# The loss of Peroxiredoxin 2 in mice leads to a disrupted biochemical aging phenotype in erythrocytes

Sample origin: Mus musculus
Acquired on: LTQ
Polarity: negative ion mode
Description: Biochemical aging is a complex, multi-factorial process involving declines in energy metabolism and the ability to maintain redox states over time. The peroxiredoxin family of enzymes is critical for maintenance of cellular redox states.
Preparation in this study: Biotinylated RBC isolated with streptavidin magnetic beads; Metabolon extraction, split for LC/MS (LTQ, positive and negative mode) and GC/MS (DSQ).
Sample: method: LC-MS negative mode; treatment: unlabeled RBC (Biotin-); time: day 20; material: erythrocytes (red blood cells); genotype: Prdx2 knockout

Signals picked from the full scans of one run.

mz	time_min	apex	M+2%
298.4	5.35	2.7e4	-
249.4	5.35	2.1e4	-
480.4	5.35	1.9e4	-
321.4	5.35	1.8e4	-
573.5	5.35	1.6e4	-
351.3	5.35	1.6e4	-
482.2	5.36	8.5e4	11
314.2	5.36	2.2e4	-
227.3	5.36	1.9e6	2
291.2	5.36	6.8e4	-
481.3	5.36	6.0e4	-
106.1	5.36	3.8e4	-
217.1	5.36	2.4e4	-
316.5	5.36	2.2e4	-
497.3	5.36	1.8e4	19
273.1	5.36	1.7e4	-
455.1	5.37	1.9e4	-
248.4	5.37	1.6e4	-
301.3	5.37	1.9e5	-
277.3	5.37	1.4e5	-
325.2	5.38	2.0e5	-
386.7	5.38	6.3e4	-
398.7	5.38	1.4e4	-
568.2	5.39	9.2e4	-
544.2	5.39	1.6e5	9
293.3	5.39	2.9e4	-
355.0	5.39	1.5e4	-
619.3	5.40	5.9e4	15
520.1	5.40	2.5e4	-
402.7	5.40	2.2e4	-
453.4	5.40	1.8e4	-
366.8	5.41	4.8e4	-
489.3	5.41	1.8e4	-
531.3	5.41	1.8e4	-
270.5	5.41	6.3e4	-
271.3	5.41	3.3e4	-
306.4	5.41	1.4e4	-
241.3	5.42	8.4e5	2
327.3	5.42	4.7e5	-
343.2	5.42	5.0e4	-
570.3	5.42	2.0e4	-
312.4	5.42	1.4e4	-
481.3	5.43	4.7e5	9
606.8	5.43	3.3e4	-
349.0	5.43	3.1e4	-
582.3	5.43	2.0e4	-
348.3	5.43	1.5e4	-
279.3	5.44	2.4e6	3
303.3	5.44	1.8e6	4
339.3	5.44	1.1e5	-
559.5	5.44	4.0e4	-
400.8	5.44	3.0e4	-
394.2	5.44	2.6e4	-
558.6	5.44	2.1e4	-
583.9	5.44	2.0e4	-
606.2	5.44	1.9e4	-
252.5	5.44	1.8e4	-
765.5	5.44	1.7e4	-
439.3	5.44	2.1e4	-
583.2	5.44	1.7e4	-
315.3	5.44	1.6e4	-
347.4	5.46	2.2e4	-
329.3	5.46	1.5e5	-
267.3	5.46	9.3e4	-
330.5	5.46	5.8e4	-
289.0	5.46	3.3e4	-
509.3	5.46	2.7e4	-
489.3	5.47	2.5e5	14
229.3	5.47	4.3e4	-
221.3	5.47	4.0e4	-
380.8	5.47	2.6e4	-
286.5	5.48	1.0e6	-
285.6	5.48	3.2e5	-
106.3	5.48	5.4e4	-
284.4	5.48	4.7e4	-
522.2	5.48	2.8e4	-
381.5	5.48	2.0e4	-
300.3	5.48	2.0e4	-
305.3	5.49	2.0e5	-
542.0	5.49	3.9e4	-
760.6	5.49	3.4e4	-
560.6	5.49	2.8e4	-
402.4	5.49	2.4e4	-
598.0	5.49	1.8e4	-
835.7	5.49	1.6e4	-
255.3	5.49	1.1e7	2
473.3	5.49	1.5e6	7
510.9	5.49	6.2e5	5
510.2	5.49	1.7e5	-
301.0	5.49	1.0e5	-
468.9	5.49	2.8e4	-
584.0	5.49	2.2e4	-
423.0	5.49	2.2e4	-
572.3	5.49	1.5e4	-
830.3	5.50	3.6e5	27
534.6	5.50	2.4e5	7
438.9	5.50	1.5e4	-
232.3	5.51	8.2e4	8
858.4	5.51	3.0e4	-
439.4	5.51	2.6e4	-
